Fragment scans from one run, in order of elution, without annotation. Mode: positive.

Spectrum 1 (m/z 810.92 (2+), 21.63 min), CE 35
(736.57 100%) (680.07 53%) (1164.52 18%) (788.08 17%) (666.06 13%) (722.61 12%) (1165.56 8%) (793.18 8%) (1065.46 8%) (1221.57 7%) (737.46 7%) (1222.56 5%) (727.61 4%)

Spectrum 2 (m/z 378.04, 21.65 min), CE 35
(309.97 100%)

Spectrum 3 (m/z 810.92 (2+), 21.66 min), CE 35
(736.35 100%) (737.00 75%) (679.84 52%) (680.52 39%) (788.16 28%) (1164.55 23%) (666.06 21%) (722.66 19%) (1165.56 15%) (1065.52 12%) (1221.61 12%) (793.65 11%) (994.47 7%) (1222.64 7%) (1066.52 7%) (727.67 7%) (801.65 6%) (792.87 5%)

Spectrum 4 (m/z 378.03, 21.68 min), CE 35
(309.99 100%)

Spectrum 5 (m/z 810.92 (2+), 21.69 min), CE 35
(736.39 100%) (737.00 70%) (679.86 55%) (680.49 35%) (788.12 28%) (1164.50 25%) (1165.59 17%) (665.90 16%) (722.42 15%) (723.05 12%) (1065.51 12%) (1221.54 12%) (666.53 12%) (793.57 11%) (1066.51 7%) (728.06 6%) (994.46 6%) (1222.57 6%) (801.65 4%) (792.82 4%) (308.15 4%)

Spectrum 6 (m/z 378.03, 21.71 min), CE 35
(309.94 100%)

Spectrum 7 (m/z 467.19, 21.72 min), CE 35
(449.21 100%) (287.21 41%) (305.15 12%) (347.15 11%) (203.13 6%) (437.20 5%)

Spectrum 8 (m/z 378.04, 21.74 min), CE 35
(309.98 100%)

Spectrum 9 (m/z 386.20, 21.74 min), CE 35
(295.08 100%) (368.89 51%) (258.80 34%) (236.99 31%) (294.46 24%) (368.16 17%) (320.17 8%) (207.04 8%) (115.02 8%) (162.97 7%) (257.97 7%) (225.19 7%) (236.37 5%) (133.06 5%) (240.89 5%) (254.14 4%)

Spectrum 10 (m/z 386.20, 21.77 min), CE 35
(294.92 100%) (368.83 44%) (258.83 26%) (236.89 20%) (367.95 8%) (207.02 8%) (115.07 7%) (225.23 6%) (162.91 4%) (258.05 4%)

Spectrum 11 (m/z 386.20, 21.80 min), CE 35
(295.05 100%) (368.88 51%) (258.91 35%) (236.98 26%) (294.43 20%) (368.13 12%) (225.18 12%) (115.10 11%) (207.02 10%) (162.91 5%) (236.36 5%) (241.03 5%) (133.06 4%)

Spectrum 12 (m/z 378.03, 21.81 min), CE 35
(309.97 100%)

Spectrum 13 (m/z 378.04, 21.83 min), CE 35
(309.95 100%)

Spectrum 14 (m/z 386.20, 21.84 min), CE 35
(294.85 100%) (368.88 44%) (258.73 35%) (237.00 25%) (225.26 22%) (368.15 15%) (115.02 9%) (206.89 8%) (320.25 6%) (162.99 4%)

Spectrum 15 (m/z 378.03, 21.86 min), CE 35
(309.98 100%)

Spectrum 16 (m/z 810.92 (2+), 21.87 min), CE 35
(736.59 100%) (680.05 47%) (1164.54 18%) (788.09 17%) (666.08 15%) (722.62 14%) (1165.56 10%) (793.19 8%) (1065.48 8%) (737.45 8%) (1221.55 7%) (994.49 5%) (1222.60 5%) (727.66 5%) (680.92 4%)

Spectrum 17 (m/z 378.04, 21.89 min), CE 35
(309.95 100%)

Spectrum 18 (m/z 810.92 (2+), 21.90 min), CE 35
(736.58 100%) (680.06 54%) (788.11 19%) (1164.52 18%) (722.62 15%) (666.09 14%) (1165.58 9%) (1065.48 8%) (793.23 8%) (1221.58 7%) (737.45 7%) (1222.56 5%) (727.72 5%) (994.46 4%) (681.03 4%)

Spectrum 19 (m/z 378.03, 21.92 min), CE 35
(309.95 100%)

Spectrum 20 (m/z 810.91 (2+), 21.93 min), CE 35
(736.38 100%) (680.08 85%) (737.10 73%) (788.11 30%) (1164.55 26%) (666.12 23%) (722.62 22%) (1165.58 16%) (793.62 13%) (1221.59 12%) (1065.50 12%) (727.71 8%) (680.98 7%) (1066.51 7%) (994.46 6%) (1222.63 6%) (792.82 5%)

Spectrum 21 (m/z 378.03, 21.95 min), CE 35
(309.95 100%)

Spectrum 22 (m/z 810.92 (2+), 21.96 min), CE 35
(736.57 100%) (680.08 52%) (1164.53 16%) (666.08 11%) (1165.55 9%) (787.90 9%) (793.24 9%) (788.61 9%) (737.46 8%) (722.43 7%) (1065.51 7%) (1221.54 6%) (723.08 5%) (994.44 5%) (727.69 4%)

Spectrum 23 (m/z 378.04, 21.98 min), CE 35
(309.94 100%)

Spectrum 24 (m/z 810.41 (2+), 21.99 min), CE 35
(736.35 100%) (737.03 75%) (679.83 53%) (680.52 31%) (666.10 25%) (788.08 24%) (1164.53 24%) (722.62 21%) (793.23 14%) (1165.56 14%) (1065.49 11%) (1221.59 10%) (727.75 8%) (994.43 6%) (801.74 6%) (1222.63 6%) (1066.51 5%)

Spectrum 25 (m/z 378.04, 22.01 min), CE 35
(309.98 100%)

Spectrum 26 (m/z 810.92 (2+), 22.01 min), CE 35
(736.63 100%) (680.07 46%) (788.08 16%) (1164.53 16%) (666.08 14%) (722.64 12%) (1165.53 8%) (793.14 7%) (1065.45 7%) (1221.55 7%) (727.71 5%) (994.44 4%)

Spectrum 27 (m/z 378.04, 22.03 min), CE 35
(309.98 100%)

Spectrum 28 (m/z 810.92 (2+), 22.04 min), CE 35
(736.57 100%) (679.89 37%) (680.54 24%) (788.12 20%) (1164.51 18%) (722.68 16%) (666.12 15%) (1165.56 10%) (1221.62 8%) (1065.47 8%) (737.41 8%) (793.62 7%) (1066.49 5%) (1222.62 4%) (728.09 4%) (792.86 4%) (994.45 4%)

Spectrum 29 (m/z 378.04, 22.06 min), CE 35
(309.99 100%)

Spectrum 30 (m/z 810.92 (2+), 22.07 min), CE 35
(736.39 100%) (736.99 77%) (679.88 53%) (680.49 36%) (788.10 29%) (1164.57 27%) (666.08 21%) (1165.60 17%) (722.46 14%) (1221.60 14%) (793.62 13%) (723.08 13%) (1065.49 13%) (727.56 8%) (1222.59 7%) (1066.54 7%) (994.44 6%) (801.66 5%) (308.25 5%) (792.83 5%) (788.94 4%)

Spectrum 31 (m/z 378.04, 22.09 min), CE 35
(309.99 100%)

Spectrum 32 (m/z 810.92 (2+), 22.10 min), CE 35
(736.38 100%) (680.06 82%) (737.00 72%) (788.11 32%) (1164.55 27%) (722.65 20%) (1165.55 16%) (665.89 15%) (1065.47 12%) (666.52 12%) (1221.57 11%) (793.43 8%) (994.46 8%) (727.76 8%) (1222.59 7%) (681.00 6%) (801.65 6%) (1066.52 6%) (792.81 5%) (794.03 4%)

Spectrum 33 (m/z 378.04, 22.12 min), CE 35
(309.96 100%)

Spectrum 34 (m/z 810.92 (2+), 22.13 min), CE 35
(736.56 100%) (679.81 30%) (680.45 24%) (1164.53 18%) (788.12 18%) (666.06 14%) (1165.54 9%) (722.42 8%) (1221.60 8%) (723.02 7%) (1065.52 7%) (737.49 6%) (994.44 4%) (793.46 4%) (727.71 4%) (1222.68 4%)

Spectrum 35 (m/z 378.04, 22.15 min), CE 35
(309.96 100%)

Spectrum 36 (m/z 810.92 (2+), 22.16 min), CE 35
(736.59 100%) (680.06 50%) (788.13 18%) (1164.55 17%) (737.46 10%) (722.39 9%) (665.87 9%) (1165.55 9%) (1065.46 7%) (666.54 7%) (723.03 7%) (1221.57 7%) (793.29 6%) (727.76 5%) (681.01 5%) (994.44 5%) (1222.56 4%) (1066.49 4%)

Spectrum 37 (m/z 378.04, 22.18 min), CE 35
(309.97 100%)

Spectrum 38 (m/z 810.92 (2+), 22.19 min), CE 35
(736.58 100%) (680.07 50%) (1164.53 18%) (788.11 18%) (666.08 13%) (722.43 10%) (1165.54 10%) (1065.47 7%) (737.53 7%) (793.61 7%) (1221.55 6%) (723.09 5%) (727.76 5%) (681.01 5%) (792.91 4%)

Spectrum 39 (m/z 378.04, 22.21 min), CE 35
(309.97 100%)

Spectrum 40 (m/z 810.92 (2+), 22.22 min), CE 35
(736.59 100%) (680.05 58%) (788.14 19%) (1164.53 18%) (666.04 13%) (722.64 13%) (1165.56 10%) (793.59 8%) (1221.58 8%) (1065.51 7%) (737.47 7%) (994.46 5%) (727.71 5%) (1222.61 5%) (681.03 4%) (801.65 4%) (1066.48 4%)

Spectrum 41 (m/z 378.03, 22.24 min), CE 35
(309.95 100%)

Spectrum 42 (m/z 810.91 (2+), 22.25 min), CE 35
(736.60 100%) (680.07 50%) (788.16 19%) (1164.54 17%) (666.08 16%) (722.68 14%) (1165.54 9%) (1065.49 8%) (1221.56 7%) (737.61 6%) (793.37 5%) (680.94 5%) (1222.63 4%)

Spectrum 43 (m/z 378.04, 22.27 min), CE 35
(309.97 100%)

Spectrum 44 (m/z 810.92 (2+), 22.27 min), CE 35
(736.36 100%) (737.01 70%) (679.82 51%) (680.47 43%) (788.08 30%) (1164.55 28%) (666.09 26%) (1165.60 17%) (722.41 14%) (1065.49 13%) (793.14 13%) (723.03 12%) (1221.55 11%) (994.48 7%) (727.72 7%) (1222.63 7%) (1066.51 6%) (794.02 5%) (801.70 5%) (308.20 4%)

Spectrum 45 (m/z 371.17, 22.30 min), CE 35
(203.13 100%) (353.15 76%) (362.23 69%) (278.28 17%) (284.29 16%) (302.29 12%) (197.17 12%) (315.18 12%) (280.96 10%) (209.21 10%) (185.17 10%) (287.11 9%) (326.39 8%) (290.19 8%) (343.28 7%) (317.80 6%) (335.35 5%) (225.08 5%) (268.30 4%) (251.07 4%)

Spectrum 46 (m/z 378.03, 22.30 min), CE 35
(309.98 100%)

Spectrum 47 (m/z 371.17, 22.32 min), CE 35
(202.98 100%) (362.10 97%) (353.22 76%) (281.24 22%) (209.31 16%) (201.07 14%) (363.03 11%) (277.93 11%) (185.32 10%) (272.38 9%) (348.40 9%) (193.24 9%) (310.90 8%) (251.04 7%) (327.17 7%) (197.23 7%) (335.88 6%) (306.80 6%) (303.43 6%) (324.28 5%) (315.24 5%) (245.29 5%)

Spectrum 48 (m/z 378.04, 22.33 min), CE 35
(309.97 100%)

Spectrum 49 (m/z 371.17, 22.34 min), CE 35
(353.24 100%) (203.12 37%) (362.07 34%) (197.20 17%) (209.06 14%) (185.08 11%) (311.16 10%) (278.32 6%) (362.72 6%) (279.03 5%) (326.31 5%) (280.48 4%)

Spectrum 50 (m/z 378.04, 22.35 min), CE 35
(309.98 100%)

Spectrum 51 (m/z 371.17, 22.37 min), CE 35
(353.24 100%) (203.06 39%) (361.95 15%) (284.82 8%) (290.27 7%) (281.01 6%) (185.07 5%) (197.15 5%) (362.58 5%) (278.33 4%)

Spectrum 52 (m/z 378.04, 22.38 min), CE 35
(309.96 100%)

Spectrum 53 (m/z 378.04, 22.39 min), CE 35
(309.99 100%)

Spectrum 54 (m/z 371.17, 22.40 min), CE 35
(353.16 100%) (203.13 16%) (362.15 8%)

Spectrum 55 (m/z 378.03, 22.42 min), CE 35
(309.97 100%)

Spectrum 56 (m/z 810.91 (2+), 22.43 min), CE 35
(736.37 100%) (737.02 71%) (679.87 54%) (680.51 37%) (788.13 29%) (1164.54 28%) (666.07 19%) (1165.58 15%) (722.38 12%) (1065.50 12%) (1221.54 12%) (723.03 11%) (727.71 10%) (793.44 9%) (1222.62 8%) (1066.51 7%) (994.48 7%) (801.67 6%) (794.05 4%) (792.82 4%)

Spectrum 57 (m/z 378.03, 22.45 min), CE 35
(310.00 100%)

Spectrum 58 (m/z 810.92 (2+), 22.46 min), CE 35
(736.60 100%) (680.09 54%) (788.11 20%) (1164.52 18%) (722.62 15%) (666.09 14%) (1165.54 9%) (793.65 9%) (1065.49 8%) (737.47 8%) (1221.56 8%) (727.98 6%) (994.53 5%) (1066.53 4%)

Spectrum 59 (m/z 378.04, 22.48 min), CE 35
(309.96 100%)

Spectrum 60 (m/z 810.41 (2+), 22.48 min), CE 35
(736.57 100%) (680.05 48%) (1164.49 17%) (788.10 17%) (722.65 14%) (666.03 14%) (737.45 13%) (1165.60 11%) (793.17 8%) (1065.42 7%) (680.97 7%) (1221.54 7%) (1222.60 5%) (994.50 5%) (727.72 4%) (1066.47 4%)

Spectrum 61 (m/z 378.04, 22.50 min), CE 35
(309.98 100%) (215.18 5%)

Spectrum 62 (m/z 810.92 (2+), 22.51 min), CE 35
(736.62 100%) (679.83 31%) (680.46 28%) (788.14 18%) (1164.52 17%) (666.12 15%) (722.67 14%) (1165.58 10%) (1221.60 8%) (1065.52 8%) (793.17 7%) (727.70 6%) (737.54 6%) (994.45 4%) (1222.56 4%)

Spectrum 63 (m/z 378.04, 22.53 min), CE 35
(309.98 100%) (215.14 5%)

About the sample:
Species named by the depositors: Eucalyptus camaldulensis
MS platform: LTQ-FT (Thermo Fisher Scientific)
Sample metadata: tissue: leaf; isolate: KDRI2022_SE32_EC0001; organism: Eucalyptus camaldulensis
Dataset: Eucalyptus camaldulensis leaf metabolite analysis
Repository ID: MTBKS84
